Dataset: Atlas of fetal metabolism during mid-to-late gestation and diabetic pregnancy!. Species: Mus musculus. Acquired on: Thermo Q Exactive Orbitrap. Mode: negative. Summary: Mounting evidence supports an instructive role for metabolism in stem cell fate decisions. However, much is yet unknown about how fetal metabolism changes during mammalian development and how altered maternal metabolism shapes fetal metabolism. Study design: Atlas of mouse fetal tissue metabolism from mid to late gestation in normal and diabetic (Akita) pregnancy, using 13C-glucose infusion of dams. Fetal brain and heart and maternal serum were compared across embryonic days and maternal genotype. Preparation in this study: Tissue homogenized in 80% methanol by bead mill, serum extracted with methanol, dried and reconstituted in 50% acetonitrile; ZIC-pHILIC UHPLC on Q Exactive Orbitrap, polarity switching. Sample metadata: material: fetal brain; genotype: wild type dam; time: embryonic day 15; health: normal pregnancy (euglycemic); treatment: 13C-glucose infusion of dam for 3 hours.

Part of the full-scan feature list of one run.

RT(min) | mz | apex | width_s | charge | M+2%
0.32 | 143.9140 | 1.9e4 | 27 | - | -
0.43 | 182.8959 | 9.5e4 | 38 | - | -
0.78 | 166.0643 | 1.6e4 | 20 | - | -
0.83 | 183.0276 | 1.0e5 | 34 | - | -
0.83 | 182.9561 | 8.9e4 | 54 | - | -
0.83 | 166.0472 | 1.7e4 | 31 | - | -
0.95 | 184.8953 | 1.9e4 | 31 | - | -
0.95 | 165.9981 | 1.6e4 | 20 | - | -
0.95 | 166.0645 | 1.5e4 | 24 | - | -
0.95 | 184.9367 | 1.4e4 | 38 | - | -
1.12 | 166.0603 | 2.2e4 | 41 | - | -
1.17 | 182.9303 | 4.8e4 | 34 | - | -
1.17 | 184.9261 | 1.2e4 | 31 | - | -
1.23 | 343.0622 | 1.7e4 | 44 | - | -
1.34 | 569.2627 | 1.6e5 | 9 | - | -
1.34 | 94.9915 | 1.9e4 | 13 | - | -
1.39 | 882.5259 | 2.3e5 | 14 | - | -
1.39 | 832.5107 | 1.5e5 | 11 | - | -
1.39 | 865.5002 | 1.5e5 | 15 | 1 | -
1.39 | 819.5159 | 5.8e4 | 15 | - | -
1.44 | 857.5158 | 1.8e5 | 17 | 1 | -
1.44 | 722.5111 | 1.6e5 | 26 | 1 | -
1.44 | 772.5258 | 1.4e5 | 20 | - | -
1.44 | 806.4956 | 1.3e5 | 14 | - | -
1.44 | 367.3570 | 1.1e5 | 17 | - | -
1.44 | 93.6181 | 6.7e4 | 14 | - | -
1.44 | 681.2948 | 6.4e4 | 14 | - | -
1.44 | 736.4893 | 5.8e4 | 17 | - | -
1.44 | 325.3105 | 5.6e4 | 14 | - | -
1.49 | 892.5685 | 2.3e5 | 26 | 1 | -
1.49 | 864.5374 | 2.2e5 | 23 | 1 | -
1.49 | 469.2472 | 2.1e5 | 23 | - | -
1.49 | 311.2944 | 2.0e5 | 20 | 1 | -
1.49 | 121.3210 | 2.0e5 | 23 | - | -
1.49 | 894.5830 | 1.8e5 | 29 | 1 | -
1.49 | 421.2248 | 1.7e5 | 26 | - | -
1.49 | 485.5547 | 1.5e5 | 17 | 1 | -
1.49 | 368.2614 | 1.5e5 | 23 | - | -
1.49 | 182.8966 | 1.2e5 | 37 | - | -
1.49 | 838.5213 | 1.1e5 | 26 | - | -
1.49 | 774.5422 | 9.1e4 | 17 | - | -
1.49 | 359.1442 | 9.1e4 | 17 | - | -
1.49 | 760.4869 | 8.3e4 | 20 | - | -
1.49 | 896.5965 | 8.2e4 | 26 | - | -
1.49 | 750.5384 | 7.2e4 | 26 | - | -
1.49 | 714.5060 | 6.3e4 | 29 | - | -
1.49 | 183.0306 | 5.5e4 | 24 | - | -
1.49 | 688.4897 | 5.2e4 | 23 | - | -
1.49 | 77.4778 | 4.0e4 | 11 | - | -
1.53 | 788.5033 | 2.5e5 | 20 | 1 | -
1.53 | 88.0613 | 2.4e5 | 32 | - | -
1.53 | 329.2685 | 2.2e5 | 26 | 1 | 79
1.53 | 265.1473 | 2.1e5 | 20 | - | -
1.53 | 485.5742 | 2.0e5 | 14 | 1 | -
1.53 | 255.3438 | 1.9e5 | 11 | - | -
1.53 | 485.4085 | 1.9e5 | 26 | 1 | -
1.53 | 255.3364 | 1.6e5 | 11 | - | -
1.53 | 336.3261 | 1.5e5 | 29 | - | -
1.53 | 433.1536 | 1.4e5 | 23 | - | -
1.53 | 546.9412 | 1.3e5 | 14 | - | -
1.53 | 182.9874 | 1.2e5 | 23 | - | -
1.53 | 255.1776 | 1.1e5 | 23 | - | -
1.53 | 342.2463 | 1.1e5 | 23 | - | -
1.53 | 88.1727 | 1.0e5 | 29 | - | -
1.53 | 293.1772 | 9.7e4 | 17 | - | -
1.53 | 310.3108 | 8.7e4 | 26 | - | -
1.53 | 295.1228 | 8.6e4 | 17 | - | -
1.53 | 428.2069 | 8.4e4 | 26 | - | -
1.53 | 70.8159 | 7.6e4 | 26 | - | -
1.53 | 239.2007 | 7.5e4 | 26 | - | -
1.53 | 341.1778 | 7.3e4 | 20 | - | -
1.53 | 313.0776 | 7.3e4 | 26 | - | -
1.53 | 267.2321 | 6.8e4 | 15 | - | -
1.53 | 776.5445 | 6.7e4 | 29 | - | -
1.53 | 121.5719 | 6.6e4 | 20 | - | -
1.53 | 716.5213 | 6.5e4 | 32 | - | -
1.53 | 84.9465 | 6.4e4 | 23 | - | -
1.53 | 183.0097 | 6.2e4 | 14 | - | -
1.53 | 804.5734 | 5.8e4 | 29 | - | -
1.53 | 136.8213 | 5.6e4 | 17 | - | -
1.53 | 85.1704 | 5.3e4 | 29 | - | -
1.53 | 339.3251 | 5.0e4 | 20 | - | -
1.58 | 298.2377 | 2.4e5 | 20 | - | -
1.58 | 280.3107 | 2.2e5 | 18 | - | -
1.58 | 308.2949 | 2.1e5 | 23 | 1 | -
1.58 | 248.0793 | 2.0e5 | 20 | - | -
1.58 | 305.2475 | 1.8e5 | 20 | - | -
1.58 | 271.2271 | 1.8e5 | 18 | - | -
1.58 | 299.2583 | 1.7e5 | 20 | - | -
1.58 | 267.0916 | 1.5e5 | 18 | - | -
1.58 | 401.2894 | 1.5e5 | 20 | - | -
1.58 | 400.3051 | 1.4e5 | 23 | - | -
1.58 | 326.2690 | 1.4e5 | 29 | - | -
1.58 | 91.1759 | 1.4e5 | 35 | - | -
1.58 | 182.9354 | 1.3e5 | 44 | - | -
1.58 | 485.3489 | 1.2e5 | 20 | - | -
1.58 | 773.5375 | 1.1e5 | 32 | - | -
1.58 | 483.2732 | 1.1e5 | 23 | - | -
1.58 | 270.2068 | 1.0e5 | 20 | - | -
1.58 | 555.2709 | 9.5e4 | 23 | - | -
1.58 | 280.2936 | 9.5e4 | 26 | - | -
1.58 | 90.9519 | 8.4e4 | 21 | - | -
1.58 | 509.2867 | 7.6e4 | 20 | - | -
1.58 | 91.2872 | 6.9e4 | 23 | - | -
1.58 | 93.6186 | 6.6e4 | 15 | - | -
1.58 | 88.0597 | 6.3e4 | 32 | - | -
1.58 | 343.1571 | 6.2e4 | 11 | - | -
1.58 | 798.5569 | 6.0e4 | 20 | - | -
1.58 | 87.8372 | 5.8e4 | 29 | - | -
1.58 | 283.2283 | 5.8e4 | 26 | - | -
1.58 | 88.1715 | 5.3e4 | 23 | - | -
1.58 | 373.2950 | 4.9e4 | 18 | - | -
1.58 | 311.2220 | 4.4e4 | 18 | - | -
1.58 | 182.9287 | 3.7e4 | 80 | - | -
1.63 | 185.1534 | 2.5e5 | 18 | - | -
1.63 | 239.0587 | 2.3e5 | 26 | - | -
1.63 | 186.1122 | 2.2e5 | 26 | - | -
1.63 | 296.2584 | 2.1e5 | 21 | - | -
1.63 | 412.1876 | 1.9e5 | 21 | - | -
1.63 | 283.3189 | 1.7e5 | 18 | - | -
1.63 | 269.1388 | 1.4e5 | 21 | - | -
1.63 | 70.0659 | 1.2e5 | 24 | - | -
1.63 | 182.9914 | 1.2e5 | 44 | - | -
1.63 | 291.1238 | 1.1e5 | 26 | - | -
1.63 | 227.2485 | 1.1e5 | 15 | - | -
1.63 | 356.2795 | 9.5e4 | 18 | - | -
1.63 | 511.1479 | 8.7e4 | 23 | - | -
1.63 | 255.2896 | 8.6e4 | 18 | - | -
1.63 | 763.5583 | 8.6e4 | 32 | - | -
1.63 | 568.2664 | 7.7e4 | 18 | - | -
1.63 | 283.1998 | 7.6e4 | 20 | - | -
1.63 | 283.1912 | 7.5e4 | 15 | - | -
1.63 | 241.1800 | 7.3e4 | 18 | - | -
1.63 | 778.5587 | 7.2e4 | 29 | - | -
1.63 | 267.1148 | 7.2e4 | 18 | - | -
1.63 | 313.2374 | 6.8e4 | 20 | - | -
1.63 | 839.5262 | 5.9e4 | 20 | - | -
1.63 | 183.1375 | 5.6e4 | 15 | - | -
1.63 | 806.5528 | 5.6e4 | 26 | - | -
1.63 | 401.3255 | 5.5e4 | 21 | - | -
1.63 | 184.9319 | 3.5e4 | 124 | - | -
1.68 | 524.2763 | 2.5e5 | 24 | 1 | -
1.68 | 280.2766 | 2.3e5 | 26 | - | -
1.68 | 226.2166 | 2.0e5 | 21 | - | -
1.68 | 265.1071 | 1.9e5 | 21 | - | -
1.68 | 599.3183 | 1.7e5 | 21 | - | -
1.68 | 211.1327 | 1.5e5 | 12 | - | -
1.68 | 253.1438 | 1.5e5 | 12 | - | -
1.68 | 384.3110 | 1.4e5 | 26 | - | -
1.68 | 619.2864 | 1.1e5 | 21 | - | -
1.68 | 294.2425 | 1.0e5 | 21 | - | -
1.68 | 340.2482 | 8.8e4 | 20 | - | -
1.68 | 421.1540 | 7.5e4 | 20 | - | -
1.68 | 276.2325 | 7.4e4 | 21 | - | -
1.68 | 401.1590 | 7.2e4 | 21 | - | -
1.68 | 213.1485 | 6.9e4 | 15 | - | -
1.68 | 169.1220 | 5.9e4 | 27 | - | -
1.68 | 428.1824 | 5.4e4 | 12 | - | -
1.68 | 372.2744 | 5.3e4 | 18 | - | -
1.68 | 571.2868 | 5.0e4 | 15 | - | -
1.73 | 500.2762 | 2.2e5 | 21 | 1 | -
1.73 | 478.2919 | 2.1e5 | 21 | 1 | -
1.73 | 436.2817 | 1.7e5 | 24 | - | -
1.73 | 155.1062 | 1.7e5 | 21 | - | -
1.73 | 308.2223 | 1.4e5 | 21 | - | -
1.73 | 270.1161 | 1.2e5 | 12 | - | -
1.73 | 227.1071 | 1.2e5 | 18 | - | -
1.73 | 183.0277 | 1.1e5 | 58 | - | -
1.73 | 524.2973 | 1.0e5 | 21 | - | -
1.73 | 255.1275 | 9.7e4 | 12 | - | -
1.73 | 198.1850 | 8.9e4 | 26 | - | -
1.73 | 199.1327 | 7.8e4 | 15 | - | -
1.73 | 872.5918 | 7.4e4 | 29 | - | -
1.73 | 800.5595 | 6.5e4 | 24 | - | -
1.73 | 462.2978 | 5.9e4 | 18 | - | -
1.73 | 797.5549 | 5.8e4 | 29 | - | -
1.73 | 628.3235 | 4.8e4 | 15 | - | -
1.73 | 597.3029 | 4.5e4 | 15 | - | -
1.78 | 409.2344 | 1.6e5 | 21 | - | -
1.78 | 141.0906 | 1.4e5 | 18 | - | -
1.78 | 604.3236 | 1.2e5 | 18 | - | -
1.78 | 801.5700 | 7.3e4 | 32 | - | -
1.78 | 464.3133 | 7.0e4 | 18 | - | -
1.78 | 187.1326 | 6.1e4 | 21 | - | -
1.78 | 450.2615 | 5.7e4 | 12 | - | -
1.78 | 243.1593 | 4.8e4 | 24 | - | -
1.78 | 210.1487 | 4.3e4 | 12 | - | -
1.78 | 113.0593 | 4.2e4 | 36 | - | -
1.83 | 554.3074 | 2.3e5 | 18 | 1 | -
1.83 | 170.1172 | 2.0e5 | 27 | - | -
1.83 | 343.1901 | 1.6e5 | 21 | - | -
1.83 | 242.1752 | 1.4e5 | 12 | - | -
1.83 | 326.2325 | 1.1e5 | 18 | - | -
1.83 | 580.3233 | 9.7e4 | 21 | - | -
1.83 | 185.1169 | 8.5e4 | 18 | - | -
1.83 | 285.2060 | 6.6e4 | 24 | - | -
1.83 | 257.1385 | 6.4e4 | 24 | - | -
1.83 | 341.2794 | 6.2e4 | 24 | - | -
1.83 | 540.3287 | 6.1e4 | 21 | - | -
1.83 | 155.0698 | 5.4e4 | 18 | - | -
1.83 | 227.1279 | 3.9e4 | 24 | - | -
1.88 | 528.2917 | 1.8e5 | 18 | - | -
1.88 | 171.1012 | 1.2e5 | 38 | - | -
1.88 | 232.0681 | 1.2e5 | 12 | - | -
1.88 | 313.1184 | 8.7e4 | 12 | - | -
1.88 | 173.1170 | 8.2e4 | 24 | - | -
1.88 | 415.1388 | 7.8e4 | 12 | - | -
1.88 | 465.1425 | 6.3e4 | 18 | - | -
1.88 | 213.1121 | 4.9e4 | 27 | - | -
1.88 | 460.3266 | 4.8e4 | 15 | - | -
1.88 | 253.0709 | 3.8e4 | 12 | - | -
1.88 | 182.9770 | 2.6e4 | 57 | - | -
1.92 | 188.0374 | 1.7e5 | 9 | - | -
1.92 | 213.1595 | 1.4e5 | 9 | - | -
1.92 | 345.2058 | 1.0e5 | 18 | - | -
1.92 | 182.9713 | 9.3e4 | 327 | - | -
1.92 | 229.1546 | 8.3e4 | 9 | - | -
1.92 | 127.0749 | 7.1e4 | 15 | - | -
1.92 | 185.0266 | 6.8e4 | 33 | - | -
1.92 | 903.4604 | 6.0e4 | 12 | - | -
1.92 | 145.1218 | 5.8e4 | 15 | - | -
1.92 | 917.4746 | 5.7e4 | 18 | 2 | -
1.92 | 243.1228 | 4.3e4 | 18 | - | -
1.92 | 197.0807 | 4.1e4 | 12 | - | -
1.92 | 156.1015 | 3.7e4 | 21 | - | -
1.92 | 347.2215 | 3.0e4 | 12 | - | -
1.97 | 157.0855 | 1.6e5 | 12 | - | -
1.97 | 183.1012 | 1.6e5 | 12 | - | -
1.97 | 172.1329 | 1.5e5 | 9 | - | -
1.97 | 246.0795 | 1.2e5 | 21 | - | -
1.97 | 182.9369 | 1.0e5 | 15 | - | -
1.97 | 201.1119 | 8.2e4 | 18 | - | -
1.97 | 185.0805 | 8.1e4 | 12 | - | -
1.97 | 163.0152 | 7.8e4 | 9 | - | -
1.97 | 207.0108 | 7.6e4 | 9 | - | -
1.97 | 189.1118 | 7.2e4 | 15 | - | -
1.97 | 378.2403 | 6.7e4 | 9 | - | -
1.97 | 187.0962 | 6.4e4 | 24 | - | -
1.97 | 218.0481 | 5.9e4 | 28 | - | -
1.97 | 227.0914 | 4.7e4 | 24 | - | -
1.97 | 213.0763 | 3.9e4 | 30 | - | -
1.97 | 184.8933 | 3.9e4 | 72 | - | -
1.97 | 175.0961 | 3.8e4 | 15 | - | -
1.97 | 241.1436 | 2.9e4 | 18 | - | -
1.97 | 244.1179 | 2.6e4 | 53 | - | -
2.02 | 220.0637 | 2.4e5 | 19 | - | -
2.02 | 199.0058 | 2.2e5 | 19 | - | -
2.02 | 172.0965 | 2.0e5 | 12 | - | -
2.02 | 254.6969 | 1.9e5 | 9 | - | -
2.02 | 159.0648 | 1.0e5 | 21 | - | -
2.02 | 248.0952 | 1.0e5 | 9 | - | -
2.02 | 200.1279 | 9.1e4 | 22 | - | -
2.02 | 299.1126 | 6.2e4 | 22 | - | -
2.02 | 233.1020 | 6.1e4 | 30 | - | -
2.02 | 227.1390 | 5.1e4 | 19 | - | -
2.02 | 215.0913 | 4.9e4 | 28 | - | -
2.02 | 173.0805 | 4.6e4 | 40 | - | -
2.02 | 170.0809 | 4.2e4 | 22 | - | -
2.02 | 215.1390 | 3.6e4 | 32 | - | -
2.02 | 257.1497 | 3.4e4 | 13 | - | -
2.02 | 184.9509 | 3.1e4 | 47 | - | -
2.02 | 158.1172 | 2.2e4 | 19 | - | -
2.08 | 188.0915 | 2.3e5 | 38 | - | -
2.08 | 145.0491 | 1.5e5 | 48 | - | -
2.08 | 182.9544 | 9.8e4 | 34 | - | -
2.08 | 140.0702 | 6.9e4 | 73 | - | -
2.08 | 118.0494 | 6.6e4 | 88 | - | -
2.08 | 156.0651 | 5.4e4 | 34 | - | -
2.08 | 201.0755 | 4.0e4 | 66 | - | -
2.08 | 187.0596 | 2.7e4 | 48 | - | -
2.08 | 151.0385 | 2.6e4 | 45 | - | -
2.08 | 185.0440 | 2.2e4 | 73 | - | -
2.13 | 116.9270 | 1.7e5 | 13 | - | -
2.13 | 194.9045 | 8.3e4 | 16 | - | -
2.13 | 143.9141 | 7.2e4 | 26 | - | -
2.13 | 178.0495 | 4.9e4 | 38 | - | -
2.13 | 271.0940 | 1.9e4 | 32 | - | -
2.13 | 240.1425 | 1.7e4 | 45 | - | -
2.19 | 179.0101 | 2.3e5 | 22 | - | -
2.19 | 115.0385 | 1.9e5 | 32 | - | -
2.19 | 665.2992 | 7.9e4 | 16 | 1 | -
2.19 | 242.0062 | 6.6e4 | 19 | - | -
2.19 | 150.0027 | 5.8e4 | 19 | - | -
2.19 | 206.0211 | 4.7e4 | 22 | - | -
2.19 | 126.0004 | 2.7e4 | 29 | - | -
2.19 | 214.9870 | 1.9e4 | 13 | - | -
2.24 | 91.0205 | 2.1e5 | 25 | - | -
2.24 | 103.0749 | 2.9e4 | 22 | - | -
2.24 | 171.1124 | 2.8e4 | 29 | - | -
2.24 | 200.0376 | 2.3e4 | 32 | - | -
2.24 | 275.1028 | 1.9e4 | 38 | - | -
2.29 | 115.0020 | 9.4e4 | 12 | - | -
2.29 | 149.0262 | 7.9e4 | 38 | - | -
2.29 | 231.1340 | 2.9e4 | 54 | - | -
2.29 | 836.5357 | 1.7e4 | 22 | - | -
2.29 | 187.1155 | 1.4e4 | 41 | - | -
2.34 | 120.9924 | 2.1e5 | 13 | 1 | -
2.34 | 121.0325 | 1.2e5 | 35 | - | -
2.34 | 296.0812 | 1.1e5 | 35 | 1 | -
2.34 | 121.0316 | 8.4e4 | 35 | - | -
2.34 | 121.0099 | 7.1e4 | 29 | - | -
2.34 | 121.0338 | 5.0e4 | 35 | - | -
2.34 | 139.0055 | 3.7e4 | 89 | - | -
2.34 | 121.0351 | 2.9e4 | 38 | - | -
2.34 | 121.0184 | 2.9e4 | 32 | - | -
2.34 | 116.0702 | 2.2e4 | 105 | - | -
2.39 | 121.0137 | 2.0e5 | 35 | 1 | -
2.39 | 121.0426 | 1.9e5 | 26 | 1 | -
2.39 | 121.0640 | 1.9e5 | 19 | - | -
2.39 | 121.0235 | 1.6e5 | 32 | - | -
2.39 | 182.9382 | 8.5e4 | 16 | - | -
2.39 | 121.0464 | 6.7e4 | 32 | - | -
2.39 | 361.0448 | 5.0e4 | 51 | - | -
2.39 | 77.0380 | 4.8e4 | 35 | - | -
2.39 | 232.1179 | 4.4e4 | 48 | - | -
2.39 | 127.0498 | 3.6e4 | 38 | - | -
2.39 | 166.0216 | 2.2e4 | 92 | - | -
2.39 | 412.1893 | 2.0e4 | 22 | - | -
2.45 | 121.0242 | 1.1e5 | 26 | - | -
2.45 | 188.9851 | 7.6e4 | 16 | - | -
2.45 | 146.0266 | 7.6e4 | 39 | - | -
2.45 | 121.0155 | 5.9e4 | 19 | - | -
2.45 | 253.0854 | 3.6e4 | 284 | - | -
2.45 | 103.9186 | 2.9e4 | 42 | - | -
2.45 | 166.1110 | 2.5e4 | 35 | - | -
2.50 | 241.0820 | 2.4e5 | 32 | 1 | -
2.50 | 121.0382 | 1.4e5 | 19 | 1 | 55
2.50 | 182.8988 | 8.3e4 | 19 | - | -
2.50 | 304.0776 | 8.2e4 | 32 | - | -
2.50 | 727.3710 | 4.8e4 | 19 | 1 | -
2.50 | 277.0587 | 4.5e4 | 26 | - | -
2.50 | 105.9344 | 3.1e4 | 45 | - | -
2.50 | 99.0072 | 3.1e4 | 57 | - | -
2.50 | 215.0461 | 3.0e4 | 118 | - | -
2.50 | 161.0806 | 1.5e4 | 48 | - | -
2.50 | 127.0133 | 1.3e4 | 48 | - | -
2.56 | 121.0394 | 1.7e5 | 26 | - | -
2.56 | 121.0125 | 1.5e5 | 38 | - | -
2.56 | 411.1871 | 3.8e4 | 32 | - | -
2.56 | 130.9296 | 3.3e4 | 54 | - | -
2.56 | 479.2130 | 2.0e4 | 13 | - | -
2.56 | 133.0855 | 1.5e4 | 23 | - | -
2.56 | 263.0641 | 1.5e4 | 19 | - | -
2.61 | 210.0065 | 9.1e4 | 32 | - | -
2.61 | 174.0217 | 3.3e4 | 45 | - | -
2.61 | 182.9791 | 2.4e4 | 86 | - | -
2.61 | 272.0180 | 2.4e4 | 89 | - | -
2.61 | 114.9349 | 2.3e4 | 44 | - | -
2.61 | 126.0545 | 2.1e4 | 73 | - | -
2.61 | 182.9423 | 1.9e4 | 22 | - | -
2.61 | 410.0409 | 1.6e4 | 89 | - | -
2.61 | 260.1284 | 1.4e4 | 93 | - | -
2.61 | 132.9279 | 1.4e4 | 32 | - | -
2.67 | 242.9819 | 1.8e5 | 41 | - | -
2.67 | 98.9476 | 2.6e4 | 13 | - | -
2.67 | 114.9565 | 2.0e4 | 108 | - | -
2.67 | 166.0601 | 1.9e4 | 19 | - | -
2.72 | 151.0498 | 1.3e5 | 25 | - | -
2.72 | 206.0455 | 1.2e5 | 150 | - | -
2.72 | 144.0109 | 1.0e5 | 41 | - | -
2.72 | 100.0211 | 8.5e4 | 41 | - | -
2.72 | 121.0447 | 5.7e4 | 42 | - | -
2.72 | 191.0812 | 4.9e4 | 35 | - | -
2.72 | 197.0216 | 3.2e4 | 32 | - | -
2.72 | 377.1409 | 3.2e4 | 153 | - | -
2.72 | 138.9400 | 2.1e4 | 121 | - | -
2.72 | 77.0130 | 2.0e4 | 121 | - | -
2.72 | 209.0894 | 1.7e4 | 57 | - | -
2.72 | 277.1185 | 1.6e4 | 35 | - | -
2.77 | 177.0214 | 1.3e5 | 32 | - | -
2.77 | 250.0357 | 1.0e5 | 143 | - | -
2.77 | 121.0621 | 9.8e4 | 35 | - | -
2.77 | 183.0268 | 8.7e4 | 29 | - | -
2.77 | 122.9660 | 7.8e4 | 143 | - | -
2.77 | 188.9381 | 4.7e4 | 89 | - | -
2.77 | 137.0341 | 4.3e4 | 41 | - | -
2.77 | 187.1074 | 3.4e4 | 58 | - | -
2.77 | 343.0623 | 3.0e4 | 70 | - | -
2.77 | 185.0251 | 2.8e4 | 32 | - | -
2.77 | 140.9766 | 2.8e4 | 108 | - | -
2.77 | 204.9121 | 2.7e4 | 73 | - | -
2.77 | 276.0538 | 2.1e4 | 45 | - | -
2.77 | 355.0967 | 1.9e4 | 83 | - | -
2.77 | 151.0056 | 1.8e4 | 35 | - | -
2.77 | 320.8942 | 1.8e4 | 89 | - | -
2.77 | 416.9467 | 1.6e4 | 13 | - | -
2.77 | 411.0882 | 1.6e4 | 51 | - | -
2.77 | 145.0240 | 1.6e4 | 19 | - | -
2.77 | 188.0012 | 1.6e4 | 13 | - | -
2.77 | 174.9533 | 1.5e4 | 73 | - | -
2.77 | 114.0183 | 1.3e4 | 16 | - | -
2.82 | 220.9350 | 3.7e4 | 121 | - | -
2.82 | 290.0283 | 3.0e4 | 92 | - | -
2.82 | 211.0365 | 2.9e4 | 35 | - | -
2.82 | 199.0169 | 2.9e4 | 22 | - | -
2.82 | 138.0545 | 2.4e4 | 51 | - | -
2.82 | 312.0101 | 2.2e4 | 86 | - | -
2.82 | 228.9307 | 1.9e4 | 73 | - | -
2.82 | 172.0602 | 1.9e4 | 99 | - | -
2.82 | 235.9524 | 1.7e4 | 54 | - | -
